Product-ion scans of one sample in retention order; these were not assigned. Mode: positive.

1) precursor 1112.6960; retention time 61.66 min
675.2039 56; 731.2662 199; 787.3300 585; 843.3912 999; 899.4536 593; 955.5167 189; 1011.5777 41

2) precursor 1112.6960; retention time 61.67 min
899.4617 83; 955.5044 434; 956.4579 20; 1011.5830 999; 1012.4086 38; 1067.6035 723; 1068.3624 28

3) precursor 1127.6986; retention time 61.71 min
487.6800 89; 788.3820 76; 900.4226 206; 901.5419 215; 956.7107 659; 957.6344 999; 1012.7062 307; 1013.6313 847; 1066.3955 73; 1067.7323 162; 1068.6686 181; 1069.7552 359; 1091.5764 76; 1109.7887 275

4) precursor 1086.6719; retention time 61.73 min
436.2456 79; 437.3459 45; 460.3094 61; 464.2264 42; 685.6340 40; 814.6378 51; 844.9709 88; 867.0747 36; 998.5935 41; 1012.9301 131; 1013.5867 270; 1044.4977 48; 1069.1908 240; 1069.8329 999

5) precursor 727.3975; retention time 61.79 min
249.3010 75; 333.3987 289; 334.3955 247; 340.0496 278; 341.0425 57; 351.3638 617; 352.4097 427; 353.3823 437; 415.3428 92; 573.3826 92; 627.4780 82; 629.6660 145; 709.4443 334; 710.5094 999

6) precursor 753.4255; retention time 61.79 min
290.3190 98; 311.3276 123; 339.4037 76; 392.3425 222; 414.3317 200; 415.1856 109; 460.2654 131; 628.5905 91; 655.5946 128; 696.5771 87; 709.6040 999; 710.5067 124; 712.0778 81; 734.6713 329

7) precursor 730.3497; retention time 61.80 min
95.0856 32; 97.1009 34; 109.1005 29; 121.1013 28; 135.1173 30; 184.0722 125; 265.2513 28; 288.1483 22; 294.3167 49; 339.2887 999; 367.3203 192; 392.2914 137; 730.3507 839

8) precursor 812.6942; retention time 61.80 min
95.0854 63; 109.1004 38; 110.0207 78; 120.9659 388; 141.0166 37; 184.0729 684; 185.0763 65; 207.9976 999; 284.2942 54; 319.0829 36; 493.1410 37; 605.5510 68; 632.6307 175; 812.7043 59

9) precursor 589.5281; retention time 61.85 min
266.3019 27; 305.2896 6; 340.3896 7; 517.4910 7; 544.4174 10; 561.4269 9; 571.6110 26; 572.6000 8; 589.5341 999

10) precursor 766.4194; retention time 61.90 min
264.2833 127; 423.3489 36; 581.7200 60; 586.6332 220; 603.8138 40; 604.6270 54; 623.5246 43; 625.5045 999; 626.2357 36; 627.3909 60; 651.6206 100; 668.6039 323; 723.5764 75; 749.5867 216

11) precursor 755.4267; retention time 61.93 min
363.3552 196; 364.3597 202; 392.4460 399; 393.2386 244; 614.5763 417; 635.4317 234; 656.6654 208; 695.4965 469; 696.6309 231; 710.5665 180; 711.5021 557; 712.6503 285; 736.5701 263; 737.6752 999

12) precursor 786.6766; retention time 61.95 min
184.0868 999; 503.1199 93; 504.5032 88; 624.6198 908; 645.5164 562; 663.8220 54; 668.6025 52; 682.2853 83; 699.6626 66; 700.4047 40; 723.8573 48; 727.5035 232; 743.5201 404; 768.7559 179

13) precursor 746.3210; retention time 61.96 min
184.0796 378; 463.3026 33; 603.6991 28; 604.7026 67; 605.5862 999; 606.4037 40; 647.7255 60; 648.5719 66; 685.6508 50; 686.7124 51; 703.5795 105; 727.6161 100; 728.7523 152; 729.7252 58

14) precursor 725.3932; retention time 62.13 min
333.3208 234; 339.9800 261; 350.3051 27; 351.3068 999; 706.6960 32; 708.2485 547

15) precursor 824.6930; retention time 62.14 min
599.7269 20; 641.6192 16; 642.7964 23; 643.8174 47; 644.6900 166; 662.7056 60; 683.6409 109; 726.7528 16; 765.5569 631; 766.3453 51; 781.7395 19; 806.7283 191; 815.0726 16; 824.6991 999

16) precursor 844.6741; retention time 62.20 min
184.0560 999; 403.2973 31; 434.3818 34; 468.4622 32; 489.3033 45; 518.7344 35; 548.3760 47; 572.5317 29; 587.7844 28; 683.4207 46; 757.3556 31; 787.3876 27; 822.6675 38; 826.9180 96

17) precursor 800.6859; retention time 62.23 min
183.9955 69; 548.4174 21; 618.7610 28; 619.8074 26; 620.6632 77; 637.7289 24; 638.6721 51; 659.6917 183; 740.9104 28; 741.7006 54; 757.5789 91; 782.6959 999; 783.6228 50; 800.6899 337

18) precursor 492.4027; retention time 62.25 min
141.1307 175; 156.1734 171; 296.1965 201; 324.2546 247; 339.8495 358; 351.2662 177; 369.9377 146; 404.0495 268; 447.4555 327; 449.4713 612; 474.7610 999; 475.4863 798

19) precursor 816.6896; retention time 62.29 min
184.0115 999; 366.9055 90; 489.8108 104; 654.8456 381; 674.5580 93; 675.4127 182; 717.0402 85; 718.3105 366; 719.0333 93; 757.0735 87; 758.6080 130; 772.6118 148; 773.5365 333; 798.7096 213

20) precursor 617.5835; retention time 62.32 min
279.2823 45; 287.1807 52; 289.2758 87; 293.2682 53; 305.2388 179; 307.2899 705; 309.2845 217; 310.3534 65; 327.3237 96; 333.3025 239; 351.3552 57; 581.6100 51; 599.6006 547; 617.5891 999

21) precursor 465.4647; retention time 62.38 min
373.4090 46; 375.3581 32; 391.4062 151; 393.4777 36; 411.4240 999

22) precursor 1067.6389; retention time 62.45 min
167.0312 29; 243.9405 25; 273.9491 28; 313.3522 28; 347.0871 25; 402.1912 24; 739.7372 30; 778.8228 28; 787.3298 209; 843.3910 802; 899.4539 999; 940.3701 26; 955.5154 863; 1011.5869 94

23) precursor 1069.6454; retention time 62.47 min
379.4062 48; 710.9260 47; 750.2119 58; 788.3294 96; 789.3336 166; 844.3897 431; 845.4000 743; 899.4719 68; 900.4590 352; 901.4596 999; 934.9418 55; 956.5203 253; 957.5215 910; 1013.5838 101

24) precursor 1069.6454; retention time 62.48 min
956.5695 45; 957.4946 157; 1012.6245 145; 1013.5941 999

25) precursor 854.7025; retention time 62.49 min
437.2884 227; 573.5607 195; 617.5346 299; 780.9330 196; 782.8210 358; 795.7861 496; 809.9005 193; 811.3088 676; 824.7662 520; 836.8719 999; 845.5909 433

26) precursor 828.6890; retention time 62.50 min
167.9792 147; 184.0729 999; 185.9896 54; 645.4775 54; 785.5483 34

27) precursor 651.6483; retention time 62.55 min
159.1102 22; 171.0701 31; 265.2200 29; 267.1777 31; 293.2706 21; 341.2666 233; 367.2847 42; 593.5886 999; 594.2861 25; 620.6649 37; 621.7768 44; 632.6982 95; 633.6548 283

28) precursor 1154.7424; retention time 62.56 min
462.3990 29; 495.3250 42; 504.3107 40; 520.0027 29; 531.3235 27; 543.5228 26; 884.3347 27; 971.8275 31; 1040.6238 105; 1067.6543 180; 1096.7061 999; 1097.5543 85; 1136.8772 105; 1137.9325 33

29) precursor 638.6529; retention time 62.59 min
229.0806 78; 285.3474 84; 295.1438 284; 327.3329 92; 356.3589 177; 371.4500 86; 419.7331 60; 506.8520 67; 556.3879 94; 582.0763 999; 591.4283 61; 593.7928 605; 619.7722 98; 622.4493 322

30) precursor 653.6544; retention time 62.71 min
191.1615 216; 229.1286 366; 235.2043 196; 237.1045 146; 240.2296 157; 268.2555 206; 341.3638 999; 342.3279 391; 369.3906 168; 423.3044 210; 509.2880 265; 561.6973 153; 635.6180 326; 636.7689 176

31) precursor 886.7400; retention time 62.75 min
187.0874 42; 252.2671 90; 257.0288 41; 264.2679 999; 282.2785 108; 309.1454 39; 384.3803 65; 526.7668 39; 616.6548 43; 618.6174 110; 630.6165 413; 632.6324 56; 648.6348 90; 812.6102 40

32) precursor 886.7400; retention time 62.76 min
521.4110 23; 528.3483 72; 557.7109 27; 700.2251 26; 724.5242 66; 766.6490 27; 810.8212 55; 812.6525 25; 829.6096 37; 850.7953 999; 851.7739 432; 852.8636 229; 853.9320 67; 868.6719 154

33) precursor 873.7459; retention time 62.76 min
124.9996 24; 184.0730 999; 185.0767 270; 186.0775 168

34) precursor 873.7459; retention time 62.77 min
184.0462 302; 429.4268 176; 466.4585 326; 467.3034 530; 506.3576 417; 507.3140 999; 535.4271 197; 591.9301 213; 714.0449 123; 786.3008 142; 811.8561 100; 834.5997 136; 855.6747 401; 856.7085 166

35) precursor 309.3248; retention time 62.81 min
308.2943 6; 309.2377 5; 309.2631 5; 309.3259 999

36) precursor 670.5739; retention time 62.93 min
105.0411 195; 134.1559 192; 170.1160 271; 250.2508 608; 254.2484 240; 268.2618 787; 340.0100 196; 360.3928 206; 408.4165 244; 456.5121 214; 495.2601 204; 622.1815 234; 634.6159 512; 652.6224 999

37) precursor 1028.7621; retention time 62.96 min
402.2797 60; 406.2149 22; 607.6066 21; 621.5181 27; 623.5280 999; 649.5161 342; 747.4755 171

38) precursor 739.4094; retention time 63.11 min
343.2195 262; 451.5432 999; 475.5155 190; 560.8065 173; 603.4414 148; 614.6756 173; 640.5240 436; 641.2603 123; 646.3416 269; 654.7908 169; 667.5085 374; 720.4998 272; 721.7245 809; 727.0126 161

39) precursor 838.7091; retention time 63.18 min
145.0774 63; 146.9809 182; 184.0730 999; 207.9977 198; 264.2703 74; 288.1362 66; 290.2838 208; 291.2862 311; 292.2909 103; 414.1830 68; 653.5416 154; 655.6205 558; 773.5374 318; 779.6114 121

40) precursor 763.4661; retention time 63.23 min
184.0030 166; 185.0188 24; 322.0009 223; 389.4112 394; 406.3996 21; 407.4185 999; 578.5441 35; 744.8771 20; 746.3392 335

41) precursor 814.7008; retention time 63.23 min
184.0480 32; 208.0292 23; 629.6694 104; 634.7507 95; 652.6853 42; 673.6233 156; 716.6110 66; 771.5043 136; 796.7106 999; 814.6896 73

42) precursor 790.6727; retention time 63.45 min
423.4431 129; 499.1722 235; 510.6506 183; 525.5260 226; 605.6049 999; 606.6297 210; 610.8755 158; 649.5736 479; 663.4434 124; 716.9353 178; 735.0878 171; 747.5248 679; 773.0012 301; 781.8119 137

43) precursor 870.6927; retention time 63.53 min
183.9315 999; 608.5502 55; 632.6780 39; 790.4927 99; 794.6436 229; 807.5077 102; 811.5511 25; 812.7321 176; 834.7900 52; 836.0432 24; 851.8324 44; 852.8488 47

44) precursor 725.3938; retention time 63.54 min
339.9134 65; 351.3567 198; 361.2285 59; 364.2528 208; 365.3198 75; 605.5815 149; 626.7023 75; 627.6335 999; 651.6593 80; 679.6617 89; 681.5963 86; 706.6088 96; 707.6860 221; 708.5505 63

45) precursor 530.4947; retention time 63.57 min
149.0345 62; 247.2624 86; 260.1342 129; 292.1803 286; 298.2075 173; 451.4502 101; 456.3555 52; 473.5262 84; 501.4391 100; 512.2526 70; 513.4644 999

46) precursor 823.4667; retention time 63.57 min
120.9657 189; 184.0732 999; 188.0108 164; 227.1744 170; 254.8174 150; 261.1994 160; 493.6634 158; 608.2625 177

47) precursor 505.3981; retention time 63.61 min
147.0943 62; 242.9554 63; 283.2565 91; 321.3589 141; 341.2041 120; 378.8847 98; 407.3320 80; 427.0518 55; 430.8903 179; 445.3119 75; 446.3569 135; 451.5180 76; 461.4247 54; 487.4951 999

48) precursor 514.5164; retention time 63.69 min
156.9628 144; 326.1187 147; 339.4023 144; 344.3458 187; 427.3489 152; 432.7221 128; 451.3613 124; 454.4044 145; 455.3925 336; 468.4212 104; 470.0865 173; 488.0019 122; 496.4323 418; 497.3722 999

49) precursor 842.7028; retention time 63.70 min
147.9842 38; 184.0731 999; 207.0967 40; 207.9982 75; 242.8779 38; 264.2627 56; 386.3512 41; 405.1078 45; 449.0654 38; 534.8627 37; 553.5468 40; 605.8336 36; 653.5443 38; 795.0645 40

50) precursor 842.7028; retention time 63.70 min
184.0327 372; 559.5486 262; 638.6234 385; 710.5309 491; 744.3972 300; 759.3687 227; 770.5631 248; 787.5494 318; 798.5363 252; 799.1410 272; 810.5868 245; 824.9056 580; 826.9095 297; 833.3090 999

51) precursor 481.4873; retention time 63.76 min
389.4815 35; 406.4181 47; 407.4060 167; 409.4326 25; 426.4122 284; 427.4382 999; 481.4905 199

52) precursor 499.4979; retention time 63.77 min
177.2189 124; 196.9800 425; 243.0587 65; 303.2848 48; 315.1978 133; 369.2057 333; 383.9351 167; 390.2325 330; 391.3743 126; 399.8227 259; 427.5143 89; 443.2443 141; 463.3018 501; 481.5226 999

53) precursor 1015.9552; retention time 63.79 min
389.1967 288; 610.6914 122; 628.5795 168; 629.5963 470; 630.5762 767; 631.7044 645; 634.8307 131; 635.5817 129; 733.4415 290; 880.9124 164; 955.9998 130; 997.8663 999; 999.0671 302; 1015.9585 623

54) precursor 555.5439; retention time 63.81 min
267.0983 82; 269.1364 84; 293.3454 97; 303.3185 79; 327.2490 92; 351.2469 120; 441.2729 75; 483.9253 112; 499.1112 100; 519.6514 114; 523.2864 81; 537.4064 303; 538.1813 211; 555.5491 999

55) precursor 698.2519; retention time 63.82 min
147.0653 46; 149.0445 618; 167.0550 119; 207.0317 72; 209.0110 57; 221.0838 999; 225.0424 766; 239.0943 445; 281.0504 359; 295.1024 380; 299.0610 386; 313.1128 52; 355.0693 84; 369.1210 152

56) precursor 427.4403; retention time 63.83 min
258.2440 497; 272.3049 445; 286.2428 829; 287.2603 955; 300.3026 657; 301.3205 801; 315.2561 836; 328.2919 835; 329.3679 861; 342.3488 453; 343.2939 999; 357.3889 749; 371.3421 508; 407.3546 670

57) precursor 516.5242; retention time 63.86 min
115.0326 29; 329.1524 634; 330.2812 999; 344.2256 173; 347.3167 98; 370.3020 67; 407.4887 139; 416.9239 140; 438.1682 104; 461.2696 184; 474.4539 64; 488.4551 429; 498.2814 123; 499.2860 147

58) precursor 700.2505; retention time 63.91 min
149.0446 670; 167.0555 125; 221.0838 999; 222.0843 303; 223.0805 327; 225.0426 669; 226.0420 221; 227.0388 251; 239.0943 446; 281.0507 271; 295.1026 262; 297.1002 168; 299.0608 264; 301.0579 179

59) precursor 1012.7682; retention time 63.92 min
91.0542 43; 93.0698 43; 95.0855 52; 107.0855 29; 109.1011 30; 119.0854 30; 121.1011 32; 282.2788 152; 308.2945 185; 385.2732 30; 512.5184 49; 530.5292 999; 610.4946 35; 628.5060 230

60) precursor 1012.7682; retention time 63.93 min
385.2652 31; 530.5703 31; 548.6582 35; 607.5364 133; 628.5402 999; 629.2127 28; 633.5384 101; 731.5206 43; 772.5695 27; 994.7874 321

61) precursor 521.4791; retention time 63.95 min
199.0992 42; 202.9797 28; 205.0742 30; 213.1889 51; 269.2341 33; 378.1992 30; 393.3503 62; 395.4103 36; 447.4825 40; 449.3756 999; 471.5768 40; 486.4629 80; 503.3837 398; 504.5868 58

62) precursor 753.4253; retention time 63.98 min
209.1530 189; 339.9048 351; 362.4281 235; 371.3503 460; 612.5523 222; 655.5703 353; 692.7322 184; 694.7775 939; 695.5964 999; 711.6213 303; 723.2765 257; 736.0004 728; 736.7754 196; 737.7067 912

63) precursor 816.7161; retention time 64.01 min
183.9986 67; 631.6334 113; 636.8403 23; 652.7781 95; 653.7448 291; 654.7147 999; 675.6027 68; 718.5826 37; 773.4836 48; 798.7236 73; 816.7250 72

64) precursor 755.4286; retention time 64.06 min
277.2655 26; 339.9768 165; 341.0939 102; 342.0565 142; 361.3647 407; 362.4120 150; 363.3337 172; 379.3663 999; 380.3580 455; 381.3737 795; 382.0842 38; 695.6754 38; 737.7948 282; 738.4679 652

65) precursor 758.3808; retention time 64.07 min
109.0016 38; 139.8587 40; 146.9814 68; 184.0730 619; 201.8879 37; 367.3197 520; 369.3352 168; 392.2943 86; 395.3503 71; 423.4141 50; 634.6262 45; 651.7219 41; 739.7043 36; 758.3821 999

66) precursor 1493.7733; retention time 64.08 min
597.4606 227; 623.5213 276; 647.5944 40; 847.5109 72; 853.4648 40; 871.4591 999; 872.4139 42; 873.5311 69; 879.4999 42; 895.5649 71; 896.5535 73; 897.4697 972; 921.4950 73; 1476.1146 38

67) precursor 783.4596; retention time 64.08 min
120.9659 40; 124.9996 36; 146.9814 217; 164.0078 66; 184.0729 999; 185.0767 125; 264.2682 37; 265.2705 27; 578.5225 53; 600.5011 51

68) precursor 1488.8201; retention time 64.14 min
837.4620 605; 854.6267 337; 897.4686 621; 898.5050 309; 911.7123 299; 1024.7244 301; 1125.1105 307; 1234.8435 317; 1348.0054 680; 1357.2598 293; 1457.3309 349; 1470.2925 381; 1471.0704 999; 1472.1194 839

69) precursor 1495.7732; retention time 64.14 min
105.0700 53; 151.1490 49; 176.9890 59; 256.9578 130; 274.9687 999; 275.9712 55; 311.2578 97; 312.2600 54; 337.2729 99; 597.4897 91; 623.5095 48; 624.5130 58; 703.3148 48; 1298.3446 100

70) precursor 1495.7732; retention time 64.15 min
337.2294 52; 597.4817 172; 598.4979 214; 599.5515 61; 623.5149 232; 624.5710 231; 854.5508 52; 871.4313 729; 872.4906 851; 873.5782 239; 897.4653 802; 898.4724 999; 899.4854 236; 1477.9587 57

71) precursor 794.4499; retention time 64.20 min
264.2433 602; 367.3962 137; 368.3802 126; 435.4345 83; 574.4803 82; 614.8075 999; 616.7760 83; 624.6349 143; 632.7992 891; 653.5756 115; 715.5520 95; 751.4642 768; 764.3990 92; 776.5306 144

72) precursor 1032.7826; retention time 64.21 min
623.4840 131; 624.5248 332; 625.5278 200; 651.5721 348; 652.5406 999; 653.5411 565

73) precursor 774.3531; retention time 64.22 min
96.9575 57; 120.9652 74; 134.9182 53; 164.0085 135; 184.0729 999; 224.8747 49; 272.3308 49; 359.0977 54; 411.3361 49; 605.0206 58; 676.5109 53; 704.6606 51; 728.0122 45; 731.4958 76

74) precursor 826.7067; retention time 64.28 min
103.9312 394; 125.1242 369; 146.9816 654; 175.2228 352; 184.0726 890; 233.1522 409; 315.8013 369; 339.0893 630; 390.8791 408; 446.2642 444; 529.8005 421; 622.6301 709; 768.5880 999; 816.7848 442

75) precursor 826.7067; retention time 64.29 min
179.1376 122; 323.1091 114; 537.2605 145; 575.4791 999; 593.3947 90; 632.7535 92; 647.7371 171; 665.7002 118; 674.5748 189; 692.6746 103; 697.9875 83; 768.4485 314; 769.7850 255; 809.6989 446

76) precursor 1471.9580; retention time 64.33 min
597.6753 223; 599.6881 383; 848.4630 632; 849.5259 919; 872.5629 676; 873.5309 642; 874.5543 817; 875.7538 400; 898.5543 440; 899.7004 534; 900.5654 448; 1416.9281 411; 1429.5304 242; 1454.9377 999

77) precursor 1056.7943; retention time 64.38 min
406.2743 28; 430.2098 59; 649.5043 451; 651.5354 999; 747.4170 233; 1056.8042 76

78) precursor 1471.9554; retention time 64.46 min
574.4906 280; 599.5193 348; 600.5562 270; 847.4246 490; 848.5214 510; 849.5969 410; 871.4916 550; 872.5084 999; 873.5000 939; 874.4921 778; 875.5117 413; 897.5248 630; 898.5356 837; 899.5389 486

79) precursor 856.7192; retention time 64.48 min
167.9794 85; 172.8817 20; 184.0729 999; 185.9890 29; 207.9965 30; 251.8003 20; 769.4669 54

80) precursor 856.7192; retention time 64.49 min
538.8119 93; 715.5931 92; 748.2300 87; 755.3463 96; 758.3848 257; 759.4274 189; 769.6414 999; 781.4189 88; 797.6891 219; 813.7377 98; 820.5343 122; 837.8776 178; 838.6665 208; 839.6506 87

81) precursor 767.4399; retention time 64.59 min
399.4813 205; 511.6146 141; 531.4717 115; 587.6879 190; 605.5654 222; 638.4571 182; 647.7361 130; 648.9532 177; 669.5470 999; 688.2178 116; 723.3063 151; 724.9221 103; 731.9636 139; 749.8362 379

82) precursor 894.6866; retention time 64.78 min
95.0854 76; 97.1011 39; 109.1010 49; 111.1168 25; 121.1009 31; 123.1167 25; 135.1167 26; 146.9815 999; 184.0729 45; 265.2523 31; 467.2525 55; 689.6432 173; 711.6240 103

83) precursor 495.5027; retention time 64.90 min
405.4434 31; 420.4189 78; 421.4265 193; 423.4976 34; 439.2716 191; 440.4463 506; 441.4342 999

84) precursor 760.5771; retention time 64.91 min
183.9643 999; 364.2410 50; 369.2889 125; 392.2374 510; 619.6916 24; 741.8813 38; 742.6854 136

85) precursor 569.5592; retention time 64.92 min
189.0298 291; 228.2513 331; 333.2994 352; 396.2484 272; 429.1264 289; 462.3916 333; 489.1154 277; 513.1765 542; 527.5323 368; 533.6594 286; 540.7729 501; 550.9031 706; 551.5036 999; 553.1159 328

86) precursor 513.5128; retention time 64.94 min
120.9791 203; 215.2657 241; 233.0481 155; 330.0508 308; 341.2746 186; 382.2830 207; 401.1704 319; 405.2760 574; 479.0504 638; 485.8720 242; 487.2914 272; 494.5694 93; 495.4242 999; 496.0353 611

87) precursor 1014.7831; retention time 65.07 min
91.0542 32; 93.0698 38; 95.0854 41; 107.0854 31; 121.1011 33; 279.2678 61; 282.2787 152; 307.2993 29; 310.3100 290; 385.2732 144; 532.5444 836; 550.5539 32; 612.5103 49; 630.5209 999

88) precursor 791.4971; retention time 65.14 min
265.3167 31; 319.3346 29; 322.0528 161; 417.4016 588; 435.4596 999; 436.0896 29; 606.6231 92; 650.5249 220; 671.5034 31; 721.0376 31; 747.5648 31; 748.5712 168; 773.5140 71; 774.5020 271

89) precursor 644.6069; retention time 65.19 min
262.2408 308; 264.3003 197; 265.2897 168; 266.2978 117; 341.3555 137; 342.4027 143; 343.3478 100; 459.2954 70; 589.2944 78; 609.6127 238; 614.6746 94; 626.6469 999; 627.6387 608; 635.9996 115

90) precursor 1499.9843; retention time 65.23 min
95.0852 95; 105.0705 69; 201.9694 63; 256.9578 147; 274.9688 999; 275.9730 111; 276.9732 104; 601.5242 115; 602.5137 151; 955.6725 60; 1157.9508 90; 1184.7667 84; 1298.4005 147; 1314.3446 68

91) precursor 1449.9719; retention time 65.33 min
574.6530 299; 601.5839 371; 821.4888 300; 847.5122 373; 848.5333 830; 849.4186 502; 850.5328 999; 851.5182 317; 873.5952 501; 874.5985 920; 875.5872 857; 876.5170 766; 877.5551 618; 1431.9376 313

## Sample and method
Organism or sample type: Mus musculus
Mass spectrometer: LTQ Orbitrap Velos
Sample: extract: MPLEx chloroform/methanol, lipid phase; strain: C57BL/6J; treatment: wild-type West Nile virus; material: brain cortex; time: 1 days; method: LC-MS/MS lipidomics, positive mode, C18 150 mm
Study: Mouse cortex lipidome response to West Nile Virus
